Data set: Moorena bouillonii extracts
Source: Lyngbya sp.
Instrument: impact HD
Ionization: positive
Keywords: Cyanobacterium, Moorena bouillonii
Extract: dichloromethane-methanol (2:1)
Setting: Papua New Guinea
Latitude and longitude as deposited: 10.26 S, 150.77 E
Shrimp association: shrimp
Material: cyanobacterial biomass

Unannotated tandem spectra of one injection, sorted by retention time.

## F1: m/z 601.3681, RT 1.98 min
m/z	rel. int. [%]
152.047	3.2
210.131	47.6
211.134	6.8
224.148	100.0
225.151	15.9

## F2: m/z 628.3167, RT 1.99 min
m/z	rel. int. [%]
111.053	3.9
134.071	4.2
206.100	5.7
209.058	4.7
216.085	100.0
217.088	14.7
226.085	9.8
234.097	7.9
244.118	14.1
282.114	4.3
339.177	4.2
413.215	7.2
515.229	3.0

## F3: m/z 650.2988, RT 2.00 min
m/z	rel. int. [%]
100.084	0.9
118.962	0.5
207.040	0.6
360.149	0.5
362.144	0.9
390.138	1.3
435.197	0.8
438.106	1.3
439.118	0.5
440.103	1.5
523.199	0.8
544.221	1.1
594.270	0.6
611.107	1.1
648.460	2.1
650.299	100.0

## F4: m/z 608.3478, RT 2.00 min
m/z	rel. int. [%]
86.064	9.3
111.053	22.9
183.039	12.0
209.056	21.2
224.148	7.6
225.133	8.3
226.084	81.2
227.089	8.6
265.086	8.8
280.137	14.6
282.114	100.0
283.117	21.9
300.123	8.5
309.208	29.6
336.167	25.0
339.175	20.2
365.150	7.2
395.208	15.1
396.190	9.6
467.263	65.9
468.268	17.2
495.262	18.7
501.211	12.2
580.351	29.2
581.355	13.9
605.340	15.8
606.347	8.0
608.349	29.5

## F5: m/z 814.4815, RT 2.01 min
m/z	rel. int. [%]
116.043	9.1
128.081	15.3
156.079	51.9
157.082	6.4
170.043	20.1
182.098	13.3
213.141	21.7
243.153	5.6
256.179	16.8
264.110	6.8
347.132	21.6
348.135	4.7
383.282	36.0
384.283	9.5
430.173	10.9
432.190	100.0
433.192	30.7
434.186	4.9
468.337	9.4
554.303	4.7
559.292	33.3
560.296	13.8
711.420	4.5
796.469	11.4
797.475	6.0
811.556	13.5
812.555	7.0
814.479	36.8

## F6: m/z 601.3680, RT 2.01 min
m/z	rel. int. [%]
210.131	23.2
211.135	3.7
224.148	100.0
225.151	14.8

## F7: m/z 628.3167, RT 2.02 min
m/z	rel. int. [%]
111.053	4.6
134.071	4.3
206.100	6.4
209.057	4.8
216.085	100.0
217.088	14.7
226.084	10.3
234.097	8.4
244.118	14.1
282.115	5.4
339.176	3.7
413.215	7.7
515.230	3.6
544.255	4.8
625.356	3.2

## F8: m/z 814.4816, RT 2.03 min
m/z	rel. int. [%]
100.082	8.3
116.044	8.6
128.081	16.5
156.080	63.3
170.042	24.1
182.098	14.4
213.142	28.1
243.155	7.6
256.177	20.4
345.117	6.1
347.134	22.6
348.135	5.7
383.283	53.4
384.288	9.4
430.173	14.8
432.190	100.0
433.191	28.0
434.191	8.2
468.339	12.2
557.276	12.0
559.291	39.4
560.295	13.1
796.475	11.2
797.474	7.9
811.559	9.6
812.469	5.3
812.560	7.0
814.478	32.1

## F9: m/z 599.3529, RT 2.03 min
m/z	rel. int. [%]
152.048	3.1
210.131	19.6
224.148	100.0
225.152	13.4

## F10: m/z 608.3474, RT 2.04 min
m/z	rel. int. [%]
86.065	12.0
111.052	23.9
183.040	14.7
209.057	21.8
210.131	10.5
224.148	17.8
225.134	11.8
226.084	72.5
265.090	10.3
280.134	13.0
282.114	100.0
283.118	21.1
300.126	10.3
309.205	31.6
336.166	22.5
339.177	15.6
365.149	21.5
395.205	14.4
396.188	15.5
467.264	54.6
468.269	16.4
495.257	19.3
501.217	10.5
580.350	30.9
581.347	10.3
605.341	48.9
606.347	14.3
608.343	30.3

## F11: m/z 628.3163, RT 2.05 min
m/z	rel. int. [%]
111.052	4.3
134.072	4.4
206.100	5.5
209.057	4.4
216.085	100.0
217.088	14.2
226.085	9.6
234.097	8.5
244.118	16.0
282.114	4.2
339.176	4.2
413.215	8.1
515.229	3.2
625.357	3.5

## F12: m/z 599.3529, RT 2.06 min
m/z	rel. int. [%]
210.131	22.3
224.148	100.0
225.151	13.5

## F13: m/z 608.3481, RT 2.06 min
m/z	rel. int. [%]
86.066	15.8
111.052	24.7
183.038	10.0
196.115	16.9
209.058	21.0
224.148	19.1
225.132	12.8
226.084	81.2
227.087	17.2
265.088	8.4
280.135	13.6
282.114	100.0
283.117	20.8
309.207	34.9
327.218	8.3
336.165	24.2
339.175	22.3
365.149	33.7
395.205	11.8
396.194	13.6
467.265	75.4
468.266	20.7
495.260	16.2
580.352	34.3
581.350	11.0
605.337	46.3
606.345	21.4
608.346	23.1

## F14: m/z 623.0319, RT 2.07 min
m/z	rel. int. [%]
216.085	11.3
224.149	4.0
269.924	4.2
287.936	3.6
289.932	6.5
290.915	3.8
329.949	4.2
331.944	11.3
351.951	8.1
373.957	4.2
383.159	5.9
393.964	20.7
395.960	4.3
413.970	13.5
415.966	12.4
455.983	16.7
457.979	6.6
475.990	19.8
477.985	36.1
478.982	4.2
540.004	93.1
541.006	10.8
558.015	29.6
591.326	8.0
621.335	5.7
623.032	100.0

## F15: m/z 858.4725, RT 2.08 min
m/z	rel. int. [%]
100.083	20.7
116.043	17.6
128.081	30.5
156.079	100.0
182.098	13.2
213.142	37.9
228.085	9.2
243.154	21.8
256.083	12.7
256.178	43.5
341.139	8.4
357.171	34.7
358.175	10.6
383.283	96.0
384.287	19.7
405.142	17.7
421.134	10.2
430.176	8.3
452.344	14.7
468.340	11.1
476.181	26.7
484.278	10.0
603.287	17.0
604.294	8.3
616.305	10.6
822.251	18.8
823.252	9.4
858.469	25.0

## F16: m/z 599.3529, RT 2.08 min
m/z	rel. int. [%]
168.080	3.9
210.131	22.3
224.148	100.0
225.151	12.3

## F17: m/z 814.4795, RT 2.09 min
m/z	rel. int. [%]
100.082	9.5
116.043	10.7
128.081	21.4
156.079	81.9
157.085	11.6
170.043	16.5
182.097	18.8
199.127	19.3
213.142	29.8
243.156	10.5
256.177	27.4
345.118	10.1
347.132	22.9
383.282	76.9
384.287	10.3
430.175	32.6
431.178	6.2
432.189	100.0
433.190	28.2
468.337	10.7
557.276	17.1
559.291	42.3
560.303	9.1
796.473	14.1
797.469	6.1
811.560	8.6
812.468	12.5
814.479	31.5

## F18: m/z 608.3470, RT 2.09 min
m/z	rel. int. [%]
86.063	12.9
111.053	24.4
209.056	28.2
224.148	19.5
225.133	10.9
226.085	73.8
265.084	11.7
282.115	100.0
283.117	20.2
291.182	12.8
309.209	26.9
310.212	10.9
336.166	25.1
339.174	30.6
365.149	31.9
395.202	16.7
396.191	14.6
467.264	68.6
468.266	21.4
492.254	9.9
495.257	15.8
501.208	10.1
516.236	10.2
580.351	36.5
581.355	12.2
605.343	55.8
606.342	26.0
608.348	27.6

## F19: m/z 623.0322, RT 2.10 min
m/z	rel. int. [%]
216.085	9.2
224.148	5.2
269.923	4.4
289.931	5.5
290.916	4.2
291.928	3.8
331.944	10.8
351.951	8.2
353.948	4.4
373.955	3.6
393.964	20.6
395.960	3.8
413.970	13.5
415.966	12.2
455.983	18.8
457.979	5.1
475.990	21.2
477.986	34.0
540.004	87.3
541.007	9.5
558.015	29.8
591.325	9.0
621.335	5.6
623.032	100.0

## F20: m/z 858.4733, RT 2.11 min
m/z	rel. int. [%]
100.082	19.7
116.044	22.2
121.036	7.5
128.081	32.3
156.079	100.0
182.097	14.8
213.142	31.3
243.155	20.2
254.146	9.2
256.083	14.7
256.176	49.7
311.225	7.6
341.141	9.1
357.173	28.9
383.284	94.9
384.285	25.0
405.140	10.0
426.196	10.1
430.174	7.5
431.282	12.2
452.346	7.1
468.339	10.2
476.180	19.4
603.281	13.5
616.309	10.3
822.253	18.5
824.246	10.7
858.472	27.1

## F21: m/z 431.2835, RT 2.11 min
m/z	rel. int. [%]
100.082	7.0
107.057	2.9
108.052	1.1
109.036	1.0
109.072	2.0
115.048	1.0
116.044	3.4
117.026	1.0
117.047	1.0
119.059	1.7
121.039	2.5
121.074	4.0
123.090	1.6
133.075	1.2
135.091	1.2
141.056	1.4
145.076	1.3
147.091	1.2
157.080	1.1
161.110	1.9
180.029	1.0
191.160	1.0
219.157	2.6
228.085	1.3
255.195	1.2
319.189	26.7
320.192	4.8
431.283	100.0

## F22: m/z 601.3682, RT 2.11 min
m/z	rel. int. [%]
210.131	17.2
224.148	100.0
225.151	16.3

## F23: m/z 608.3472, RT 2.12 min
m/z	rel. int. [%]
86.065	16.5
100.083	11.9
111.053	30.7
183.040	16.0
209.058	16.9
210.131	11.9
224.149	60.4
225.132	11.3
226.084	89.4
227.087	10.8
280.137	13.3
282.115	97.5
283.116	12.5
291.178	17.1
309.208	33.0
336.162	27.3
339.175	19.8
365.148	52.1
395.206	17.5
413.213	10.8
467.264	82.4
468.268	15.7
492.254	16.5
501.211	13.0
580.352	26.6
605.339	100.0
606.342	48.8
608.350	28.6

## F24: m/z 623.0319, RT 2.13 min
m/z	rel. int. [%]
216.085	4.0
224.148	4.8
289.931	5.9
290.916	4.0
329.949	3.6
331.943	10.4
333.939	4.0
351.951	8.6
353.947	4.7
373.957	4.9
393.964	20.6
395.959	4.6
413.971	14.1
415.967	12.8
455.983	19.0
457.978	6.4
475.991	19.4
477.985	35.9
540.004	88.9
541.007	9.5
558.014	29.7
591.325	7.9
623.031	100.0

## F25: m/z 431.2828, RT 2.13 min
m/z	rel. int. [%]
100.083	1.9
107.056	1.2
109.073	0.8
121.075	1.8
303.158	0.7
319.189	24.5
320.192	4.6
321.193	0.8
429.264	0.9
431.282	100.0

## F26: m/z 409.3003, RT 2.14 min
m/z	rel. int. [%]
85.069	3.3
136.051	55.7
137.054	6.6
153.079	11.7
168.081	100.0
169.084	8.8
185.109	60.4
186.112	7.1
265.180	3.2
297.205	47.9
298.208	10.2

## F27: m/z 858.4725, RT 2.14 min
m/z	rel. int. [%]
100.083	21.6
116.043	30.8
121.038	10.8
128.081	33.8
156.080	100.0
180.028	15.4
182.098	13.9
213.142	50.3
243.155	22.5
256.083	14.9
256.177	37.1
341.140	9.4
357.118	9.1
383.284	94.3
384.284	16.2
397.300	19.3
431.283	26.0
460.183	8.9
468.338	10.2
476.178	26.8
477.182	9.3
511.255	10.2
531.254	8.6
603.283	12.3
604.286	9.6
753.430	15.0
822.258	10.2
858.469	26.7

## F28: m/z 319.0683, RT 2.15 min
m/z	rel. int. [%]
103.025	33.0
109.073	3.2
115.026	4.1
121.074	3.5
126.021	5.9
127.029	18.5
128.036	12.6
131.021	4.7
143.026	7.7
145.042	41.1
146.045	4.9
155.037	100.0
156.041	6.0
190.998	7.5

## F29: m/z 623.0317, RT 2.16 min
m/z	rel. int. [%]
125.965	3.7
287.934	4.4
289.931	6.9
290.915	5.0
291.927	4.0
329.948	3.7
331.944	12.4
333.940	4.6
351.951	8.6
353.946	4.6
373.957	4.0
393.964	22.3
413.971	14.5
415.967	14.3
455.983	19.4
457.978	5.5
475.990	20.8
477.985	38.0
478.985	3.8
540.004	90.3
541.006	9.7
558.015	30.7
559.019	3.9
591.325	6.5
623.031	100.0

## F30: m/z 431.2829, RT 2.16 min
m/z	rel. int. [%]
100.082	1.8
107.059	0.8
303.157	0.8
319.188	23.2
320.193	5.0
431.282	100.0

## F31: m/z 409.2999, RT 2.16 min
m/z	rel. int. [%]
85.070	3.4
136.051	54.1
137.054	5.2
153.079	15.9
168.081	100.0
169.084	9.1
185.109	61.8
186.112	7.2
297.206	50.5
298.207	7.9

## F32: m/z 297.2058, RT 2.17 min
m/z	rel. int. [%]
81.037	3.5
93.041	8.5
95.056	3.2
108.016	3.3
108.052	11.4
121.074	3.4
133.075	3.3
135.092	4.2
136.051	93.3
137.057	6.2
150.069	4.6
153.077	5.2
168.080	100.0
169.084	7.6
183.116	4.4
185.108	16.7
295.188	3.2
297.203	4.0

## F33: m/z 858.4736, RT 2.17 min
m/z	rel. int. [%]
100.083	22.6
116.043	26.1
128.081	25.3
156.079	100.0
157.082	9.3
180.028	19.3
182.099	11.1
213.142	36.9
243.156	29.9
256.084	9.0
256.175	31.2
270.195	10.7
334.172	11.8
357.118	15.8
375.129	9.3
383.283	62.2
384.284	14.2
397.299	43.5
398.304	11.9
431.281	20.3
460.186	17.2
476.181	17.2
511.259	13.6
603.283	13.6
753.428	30.7
754.424	9.3
856.488	13.3
858.471	19.3

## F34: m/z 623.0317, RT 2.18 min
m/z	rel. int. [%]
125.966	4.5
269.924	4.6
287.934	3.9
289.931	6.2
290.916	3.8
291.928	3.6
329.949	4.3
331.945	11.8
333.939	3.8
351.951	9.0
353.947	4.3
373.956	3.9
393.964	21.4
395.961	3.7
413.972	13.6
415.967	12.2
455.983	18.3
457.980	5.7
475.989	22.2
477.985	37.8
478.985	3.9
540.004	89.5
541.007	10.4
558.014	30.2
591.326	6.5
623.031	100.0

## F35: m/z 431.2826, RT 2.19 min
m/z	rel. int. [%]
100.082	1.8
121.077	1.3
219.156	0.9
319.190	26.5
320.190	3.8
431.282	100.0

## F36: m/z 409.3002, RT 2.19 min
m/z	rel. int. [%]
136.051	55.7
137.054	5.2
153.080	12.8
168.080	100.0
169.083	9.3
185.108	59.3
186.112	7.0
297.205	39.2
298.208	8.5

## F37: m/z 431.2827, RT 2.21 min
m/z	rel. int. [%]
93.039	1.0
100.082	2.8
105.040	1.0
107.058	1.3
109.072	1.6
116.042	1.0
121.039	1.7
121.073	1.7
135.091	1.3
150.067	1.3
163.127	1.1
164.050	0.8
173.074	0.8
219.158	2.1
269.212	1.0
303.157	0.9
319.189	25.8
320.190	6.4
321.194	1.1
431.282	100.0

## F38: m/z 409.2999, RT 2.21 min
m/z	rel. int. [%]
85.070	4.9
136.051	48.3
137.054	5.5
153.079	16.3
168.081	100.0
169.084	10.1
185.109	60.2
186.111	5.8
297.205	43.1
298.210	6.9

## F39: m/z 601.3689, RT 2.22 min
m/z	rel. int. [%]
152.046	3.6
210.131	76.6
211.135	8.6
224.148	100.0
225.151	15.5
365.152	5.2

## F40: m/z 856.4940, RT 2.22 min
m/z	rel. int. [%]
100.083	37.6
116.043	27.5
121.037	14.3
128.081	27.3
156.079	100.0
180.027	42.6
182.098	14.6
213.142	24.3
243.155	43.8
256.177	38.5
270.194	38.2
289.105	11.0
316.160	19.2
334.176	16.0
357.115	20.7
358.122	11.9
383.283	61.5
384.284	15.4
397.301	91.9
398.305	23.6
431.283	27.1
460.185	28.5
476.178	16.7
511.258	36.8
753.423	52.9
754.434	25.5
838.487	13.6
856.496	32.0

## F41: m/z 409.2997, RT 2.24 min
m/z	rel. int. [%]
85.070	3.5
136.051	57.7
137.054	6.8
153.079	12.6
168.081	100.0
169.084	10.2
185.109	54.0
186.111	5.1
297.205	39.3
298.208	7.0

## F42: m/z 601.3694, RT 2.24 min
m/z	rel. int. [%]
100.083	4.6
210.131	100.0
211.135	12.0
224.148	89.5
225.153	11.9
365.151	3.4

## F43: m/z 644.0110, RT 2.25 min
m/z	rel. int. [%]
86.064	10.6
107.056	9.4
118.960	18.9
133.006	10.1
156.116	6.5
171.983	17.1
180.027	9.0
189.998	14.5
198.040	75.9
199.042	8.6
200.036	11.9
205.044	9.5
209.010	6.3
210.132	9.1
224.146	17.4
226.073	100.0
227.075	11.7
228.090	23.4
233.041	8.4
246.099	14.6
247.106	6.3
318.228	5.9
346.129	14.8
416.161	12.3
438.105	17.8
439.113	6.5
611.128	8.9
641.141	5.8

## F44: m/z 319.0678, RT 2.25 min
m/z	rel. int. [%]
103.026	51.7
107.055	7.4
109.035	5.6
111.053	5.4
127.027	22.6
128.038	17.9
145.040	46.6
146.045	8.4
147.056	7.2
149.073	7.3
155.037	100.0
156.040	12.4
175.089	5.7
198.041	8.2

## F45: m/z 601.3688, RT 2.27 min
m/z	rel. int. [%]
100.084	3.9
210.131	100.0
211.135	11.6
224.148	68.1
225.152	10.6
365.151	3.6

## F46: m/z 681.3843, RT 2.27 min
m/z	rel. int. [%]
210.130	2.1
265.122	4.5
345.192	1.8
415.201	1.6
439.227	12.6
440.229	4.5
441.239	1.4
507.289	3.8
623.349	3.0
681.384	100.0

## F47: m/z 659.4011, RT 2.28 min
m/z	rel. int. [%]
111.017	5.1
115.048	8.3
137.109	4.0
143.046	19.8
144.050	3.2
161.110	3.1
207.119	7.0
211.983	12.8
224.150	4.6
225.132	6.0
243.143	8.0
248.057	8.6
345.184	6.2
377.054	4.1
400.053	8.3
402.241	3.7
419.112	7.2
421.106	3.5
436.126	100.0
437.128	22.6
438.123	17.2
565.121	14.0
595.122	3.8
622.122	3.3
625.141	88.9
626.144	28.0
627.139	21.4
628.139	8.5

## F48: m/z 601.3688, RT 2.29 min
m/z	rel. int. [%]
100.083	6.2
100.993	3.2
152.047	3.1
210.131	100.0
211.134	15.7
224.148	80.8
225.151	11.5
342.182	3.7
365.150	5.7

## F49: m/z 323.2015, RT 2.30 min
m/z	rel. int. [%]
91.023	100.0
92.027	4.0
106.037	3.0
120.054	4.9
121.073	3.2
180.026	4.4
181.081	23.4
198.039	13.4
198.109	22.8
199.113	3.9
323.201	9.2

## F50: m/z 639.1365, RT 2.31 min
m/z	rel. int. [%]
171.986	7.6
180.028	23.7
181.031	4.6
189.997	22.2
198.039	100.0
199.042	10.4
224.149	4.5
226.073	90.3
227.076	13.4
228.089	4.2
318.231	3.2
365.147	3.7
383.160	3.9
397.177	6.1
636.367	3.0
637.367	34.9

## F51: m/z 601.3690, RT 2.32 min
m/z	rel. int. [%]
100.083	8.4
100.995	5.0
152.047	4.4
210.131	100.0
211.134	13.6
224.148	87.5
225.152	13.5
342.181	4.7
365.148	3.4
